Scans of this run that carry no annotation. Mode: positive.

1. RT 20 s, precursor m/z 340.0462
179.040	100
177.043	34
181.037	33
71.038	12
88.064	11
287.044	10
73.035	6
90.061	6
232.043	5
285.046	4
234.040	4
105.091	2
196.066	2
107.088	1
340.051	1
126.037	1
143.062	1

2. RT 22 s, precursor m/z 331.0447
331.046	100
299.137	44
287.059	32
269.049	32
225.055	24
314.154	14
254.118	11
243.064	10
239.119	10
282.110	10
207.046	8
124.008	8
268.102	8
271.146	7
251.042	6
227.034	6
181.063	6
206.092	6
251.034	5
211.127	5
210.987	4
225.101	4
314.145	4
150.026	4
227.024	3
199.078	3
181.078	3
161.040	3

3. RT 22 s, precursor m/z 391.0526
331.044	100
149.022	48
287.058	28
135.001	21
269.040	18
225.048	16
274.967	12
167.035	12
251.038	11
309.130	9
181.064	8
191.040	7
273.073	6
71.087	5
355.002	5
198.860	5
198.003	5
195.049	5
163.055	5
207.041	4
177.044	4
391.049	4
355.022	3
332.812	3
82.948	3
132.000	3
349.050	3
96.923	2

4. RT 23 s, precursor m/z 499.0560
260.925	100
276.902	93
112.896	87
203.052	84
269.000	73
318.887	63
186.995	62
244.953	61
318.771	52
416.867	49
212.842	47
417.027	41
274.787	41
318.967	40
299.015	39
96.922	38
334.854	37
207.014	36
400.890	36
104.993	33
236.887	33
135.005	33
238.876	31
252.859	30
274.968	30
392.897	29
284.968	26
381.078	26

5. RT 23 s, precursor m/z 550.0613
467.917	100
244.951	98
390.713	58
140.068	57
408.951	55
409.965	54
245.956	53
186.996	46
268.998	45
188.006	41
286.964	37
260.922	37
491.958	36
112.896	35
466.919	30
386.077	30
162.047	30
262.930	29
246.948	19
80.948	18
410.970	16
326.957	15
104.991	14
385.919	14
272.795	13
269.994	13
369.901	12
369.985	12

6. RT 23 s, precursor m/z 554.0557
471.899	100
411.967	99
408.958	86
389.974	81
276.896	73
471.933	67
493.966	64
112.896	61
260.925	60
114.891	60
226.101	56
390.031	54
244.949	53
226.020	46
318.878	37
167.027	35
262.920	33
96.921	30
246.956	29
294.873	29
284.974	29
390.117	27
192.043	26
331.999	25
493.989	23
278.901	22
254.824	22
450.774	22

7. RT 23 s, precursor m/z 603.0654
335.101	100
291.109	100
112.897	53
292.875	51
438.785	41
114.893	41
262.928	39
603.072	37
559.225	36
460.857	34
278.896	33
444.868	32
516.820	31
276.902	30
135.001	29
136.939	28
300.943	26
438.956	26
294.872	25
280.899	24
502.856	24
260.926	23
284.973	21
542.862	21
460.833	21
207.012	21
236.899	21
520.989	21

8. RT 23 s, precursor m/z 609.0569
292.872	100
284.971	95
294.878	87
276.902	81
444.908	81
112.897	79
136.941	75
280.899	75
114.893	68
300.948	59
244.954	58
468.914	56
270.826	56
510.764	53
207.012	47
444.873	47
440.902	45
218.943	44
366.972	43
526.913	42
448.976	41
268.996	40
116.889	40
330.960	40
588.926	38
530.988	38
526.967	38
302.941	36

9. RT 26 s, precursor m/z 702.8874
702.890	100
538.884	97
276.902	75
292.876	69
440.903	64
300.946	49
522.907	43
136.940	42
316.918	38
506.801	37
456.881	36
604.775	31
284.968	30
604.906	29
218.942	28
643.194	27
620.889	25
234.917	25
112.895	24
464.944	23
310.847	23
480.913	20
562.916	19
260.927	19
332.895	19
546.955	16
268.832	16
554.847	15

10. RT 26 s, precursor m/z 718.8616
718.864	100
292.875	56
538.883	51
554.857	42
456.883	37
276.900	35
300.946	23
316.921	22
440.903	21
218.942	18
136.939	15
112.896	14
562.930	14
620.890	13
522.908	13
480.926	12
578.905	10
374.880	9
234.915	9
636.855	9
398.917	8
620.862	8
332.895	8
472.857	7
464.950	7
284.970	7
659.158	7
546.957	6

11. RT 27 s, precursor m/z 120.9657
120.968	100
79.991	36
61.067	20
61.042	4

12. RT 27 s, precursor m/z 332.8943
136.940	100
234.917	63
332.894	14

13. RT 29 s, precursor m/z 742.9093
742.909	100
562.926	62
300.945	50
480.926	42
316.919	35
578.901	35
464.952	29
218.943	23
644.930	22
136.940	17
398.925	17
382.946	11
284.972	11
234.916	11
546.957	9
496.899	9
660.907	7
332.897	6
202.967	4
498.901	3
682.824	3
594.887	3
692.849	2
292.874	2
414.884	2
512.870	2
610.850	2
448.972	2

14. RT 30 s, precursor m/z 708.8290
610.852	100
512.873	100
708.825	90
332.895	65
234.918	65
414.900	58
316.920	56
136.940	33
218.944	18
528.856	14
626.809	11
648.795	7
430.853	6
550.804	5
648.824	4
610.962	4
430.878	4
415.018	4
394.915	3
528.829	3
292.864	3
610.919	3
356.862	3
513.008	3
425.141	2
610.762	2
446.905	2
236.909	1

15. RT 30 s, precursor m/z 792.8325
316.921	100
612.848	76
634.815	66
732.798	64
498.900	59
514.872	58
596.877	56
416.899	54
332.894	53
596.850	48
414.899	45
694.856	43
438.858	41
318.924	40
496.900	38
234.918	37
512.872	36
694.818	32
236.916	31
176.874	29
536.835	29
340.877	29
334.893	28
356.852	25
218.943	24
594.885	21
398.921	20
762.814	19

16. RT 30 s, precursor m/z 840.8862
454.170	100
453.167	68
425.135	64
455.166	43
426.138	42
427.139	29
840.885	25
300.945	10
562.929	8
480.929	8
316.922	7
660.914	7
546.967	6
398.922	5
660.892	5
780.750	5
234.915	4
578.905	4
496.895	4
218.945	3
742.924	3
644.938	3
742.860	3
562.909	2
742.905	2
382.951	2
480.915	2
464.942	2

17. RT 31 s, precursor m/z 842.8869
456.175	100
782.791	97
842.877	90
455.161	86
453.158	67
427.135	58
428.143	57
580.906	44
684.776	39
646.882	34
316.921	33
234.920	28
782.688	28
782.845	28
564.799	27
454.168	25
218.939	22
426.129	20
488.826	18
300.949	16
504.886	15
308.838	14
782.881	14
760.865	14
425.130	14
744.887	13
744.914	13
662.888	13

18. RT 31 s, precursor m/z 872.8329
872.833	100
496.899	59
774.841	55
578.893	53
316.926	47
594.880	44
842.796	40
692.852	32
480.836	30
812.815	26
812.765	22
332.899	19
414.892	17
480.931	15
300.943	12
234.915	12
136.938	12
414.912	9
398.938	9
340.876	8
676.861	8
292.874	8
534.917	7
218.944	7
812.650	4
812.891	4
774.883	4
176.872	4

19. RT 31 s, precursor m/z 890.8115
792.789	100
830.919	27
552.818	24
496.894	21
830.742	20
830.799	20
792.717	19
792.745	19
432.879	19
234.914	14
416.849	14
830.774	13
648.696	12
732.760	6
650.785	6
634.826	6
572.667	6

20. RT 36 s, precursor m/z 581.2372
283.107	100
581.235	29
241.097	20
295.103	6
537.256	5
437.190	4
255.113	3
226.071	3
229.097	3
477.144	3
253.098	3
454.172	2
521.207	2
453.168	2
213.102	1
463.228	1
212.101	1

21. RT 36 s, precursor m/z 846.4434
415.209	100
432.236	41
846.437	16
119.085	14
281.138	9
135.080	4
295.117	2
397.200	2

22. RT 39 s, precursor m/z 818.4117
415.212	100
432.237	59
818.412	25
387.182	24
119.085	13
404.207	13
281.138	6
135.080	3
267.121	2
295.117	2
397.201	1
105.070	1

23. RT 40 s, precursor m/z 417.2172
417.217	100
119.085	79
120.089	52
121.092	14
135.079	5
136.083	4
283.143	3
117.069	2
91.057	2
133.063	2
107.086	2
137.085	2
134.070	1
297.127	1
282.144	1
296.112	1
115.054	1
92.058	1
399.201	1
147.067	1

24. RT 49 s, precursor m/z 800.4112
415.211	100
369.183	37
432.239	37
800.415	21
386.210	19
119.085	12
313.119	8
281.138	6
135.080	3
397.202	1
295.116	1

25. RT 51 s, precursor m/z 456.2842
456.278	100
88.113	45
439.337	26
421.329	25
403.317	16
385.313	10
59.062	9
375.324	4
327.197	3
410.271	3
251.206	3
223.174	3
279.230	3
303.237	3
367.304	2
321.244	2
201.181	2
89.061	2
205.152	2
187.144	2
133.083	2

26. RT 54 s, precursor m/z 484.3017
484.307	100
88.113	55
431.351	33
449.361	30
467.370	27
413.343	22
403.358	18
333.259	3
395.340	3
389.332	3
389.347	3
283.174	2
291.232	2
189.167	2
466.370	2
425.100	2
119.085	2
349.269	2
385.343	1
161.135	1
301.207	1
273.256	1
317.245	1
448.359	1
135.114	1
371.330	1
277.216	1
293.239	1

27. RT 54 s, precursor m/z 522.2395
449.149	100
393.086	39
522.237	13
337.024	11
505.212	7
260.993	6
466.176	2

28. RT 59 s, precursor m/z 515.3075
515.313	100
59.062	16
498.372	3
416.217	1
497.363	1
473.141	1
100.113	1
513.675	1
497.300	1
372.240	1
439.246	1
133.084	1
480.392	1

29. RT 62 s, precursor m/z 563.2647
563.270	100
59.062	13
503.302	6
483.397	3
546.380	2
459.307	2
466.386	1
421.182	1

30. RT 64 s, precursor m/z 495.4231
184.072	100
437.368	97
435.163	55
413.266	36
59.062	36
185.078	35
460.331	31
285.222	16
435.241	11
478.325	11
165.091	8
127.102	7
437.188	7
419.372	7
125.001	5

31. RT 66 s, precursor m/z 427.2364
427.236	100
59.063	31
119.084	4
88.113	3
321.238	1
367.174	1
59.091	1
410.330	1
395.188	1
391.329	1

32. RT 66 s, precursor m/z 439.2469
119.086	100
439.245	88
214.954	71
261.110	70
256.963	60
258.943	42
239.148	34
421.333	23
387.305	22
386.326	22
298.875	19
274.978	18
134.090	17
133.091	17
422.349	15
342.276	14
318.975	13
111.048	8
89.113	7
338.205	7
336.989	7
240.159	6
102.130	4
69.043	3

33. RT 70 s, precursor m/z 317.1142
317.114	100
282.251	52
256.965	52
300.261	24
274.980	17
98.975	17
220.124	13
246.234	13
281.251	11
264.248	9
257.965	9
264.231	8
256.945	8
271.220	8
59.061	3
120.092	3
300.229	2
275.981	2
58.073	2
81.070	2

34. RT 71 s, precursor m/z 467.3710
467.370	100
449.341	34
395.318	21
431.358	21
432.309	19
407.166	18
413.342	15
245.158	11
413.316	11
229.195	11
329.244	10
432.342	7
407.182	7
393.148	7
86.033	7
131.083	6
406.161	4

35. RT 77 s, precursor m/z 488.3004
415.214	100
119.085	84
471.266	84
471.283	46
359.208	37
471.334	36
135.081	29
417.366	21
133.065	20
231.105	15
249.109	15
471.407	12
89.060	10
277.216	10
435.389	9
383.187	9
471.315	7
453.394	7
309.173	7
141.091	7
209.119	6
199.111	6
189.169	6
177.113	6
107.089	6
165.094	6
281.137	6
117.071	5

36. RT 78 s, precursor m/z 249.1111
133.065	100
249.109	27
105.072	10
69.035	6
99.042	6
143.086	5
77.041	5
103.058	5
151.072	4
219.115	3
117.071	2
133.107	2
107.086	2
79.054	2
79.058	2
65.042	1

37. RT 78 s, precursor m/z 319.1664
319.170	100
240.981	10
302.255	8
214.949	7
302.242	7
259.004	5
257.255	4
174.140	4
259.998	3
274.253	2
258.951	2
257.008	2
171.095	2
154.935	2
145.059	2
284.261	2
258.962	1
258.997	1

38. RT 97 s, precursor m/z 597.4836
496.339	100
535.289	80
580.163	14
59.062	14
184.072	14
104.107	13
579.442	12
491.141	11
476.217	11
219.172	9
562.450	9
553.286	9
539.110	6
468.214	6
479.278	6
567.294	5
553.306	5
517.368	5
439.221	5
535.321	4
562.301	4
537.278	4
478.337	4

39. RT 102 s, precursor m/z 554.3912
496.339	100
184.073	13
554.390	11
478.331	5
104.108	2

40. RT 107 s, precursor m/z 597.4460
597.450	100
496.338	13
580.169	11
535.292	7
477.187	5
184.073	3
579.481	2
550.160	2
479.258	2
537.142	1
561.477	1
478.336	1
104.106	1
59.063	1
319.197	1
495.188	1
579.438	1
279.105	1
537.206	1
553.308	1
319.246	1
549.176	1
317.209	1
538.250	1
517.382	1
493.093	1
219.168	1
427.234	1

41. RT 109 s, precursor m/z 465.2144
235.149	100
331.146	51
220.125	35
465.219	32
237.165	25
223.150	13
197.073	12
281.109	11
119.086	11
448.349	11
313.135	8
299.119	7
225.068	7
131.087	4
145.100	4
167.063	4
222.139	3
412.328	3
165.048	3
430.345	3
259.009	3
147.079	2
224.172	2
149.053	2
209.131	2
195.120	2
207.117	2
193.100	2

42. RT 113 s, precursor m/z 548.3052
531.272	100
548.310	90
119.085	34
184.074	21
263.126	18
324.280	12
411.187	9
489.240	9
323.274	8
397.205	8
488.298	6
133.067	5
307.123	5
408.262	4
162.958	4
279.120	4
268.154	4
489.215	3
235.143	3
530.366	3
125.006	3
488.211	3
485.259	3
261.119	3
111.045	3
243.098	3
237.154	3
407.767	3

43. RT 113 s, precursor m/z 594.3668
594.359	100
184.072	29
535.278	24
478.251	13
559.464	8
104.108	7
558.460	7
534.286	6
497.091	6
577.458	4
576.466	3
475.215	3
279.228	3
419.194	3
162.946	3
281.229	2
125.001	2
534.263	2
462.386	2
431.204	2
162.958	1
86.104	1
541.465	1
576.485	1
86.094	1

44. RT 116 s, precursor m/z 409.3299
409.329	100
149.023	17
392.287	14
150.029	5
71.089	3
179.104	2
167.031	2
167.039	2
280.165	2
319.202	2
279.152	2
177.092	1
262.150	1
149.097	1
265.175	1
191.104	1
165.082	1
163.071	1
57.072	1
151.072	1
221.158	1
205.128	1

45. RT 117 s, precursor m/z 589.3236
589.328	100
59.063	13
531.261	3
339.254	3
273.178	1
572.443	1
529.309	1
411.180	1
317.212	1
587.551	1
309.240	1

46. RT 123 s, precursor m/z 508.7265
491.227	100
435.165	80
379.095	36
367.284	27
323.026	24
435.141	24
88.113	21
378.095	21
434.145	13
322.035	11
321.022	10
434.160	8
379.073	8
377.088	8
147.022	7
309.206	7
445.356	6
184.066	5
378.079	5
337.177	5
124.998	5
254.984	4
149.025	3

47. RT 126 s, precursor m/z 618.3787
618.376	100
88.113	33
531.270	3
119.086	1
88.077	1

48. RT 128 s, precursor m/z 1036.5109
531.275	100
548.301	44
1036.510	31
397.200	6
119.086	4
411.181	3
263.128	2
307.120	2
489.213	1
133.065	1

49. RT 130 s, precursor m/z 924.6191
394.353	100
377.325	60
195.123	35
924.614	15
531.271	5
510.360	3
548.303	3
608.330	2
177.111	1
133.085	1
540.296	1
804.539	1
376.129	1

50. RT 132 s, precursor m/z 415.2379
295.195	100
355.216	23
313.206	20
296.198	4
119.087	3
373.230	3
415.235	1
314.215	1
331.207	1

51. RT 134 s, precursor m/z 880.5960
531.271	100
548.301	46
880.596	19
350.325	10
119.085	7
397.200	5
151.095	5
333.301	5
411.180	4
263.127	2
307.120	2
133.067	2
235.145	1
760.526	1
261.110	1
624.438	1

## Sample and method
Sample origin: Homo sapiens
Clinical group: Coats disease
Material: plasma
Project: Metabolomics Workbench ST000669 - GNPS - Characterization of Retinal Exudates in Coats Disease - lipid profile
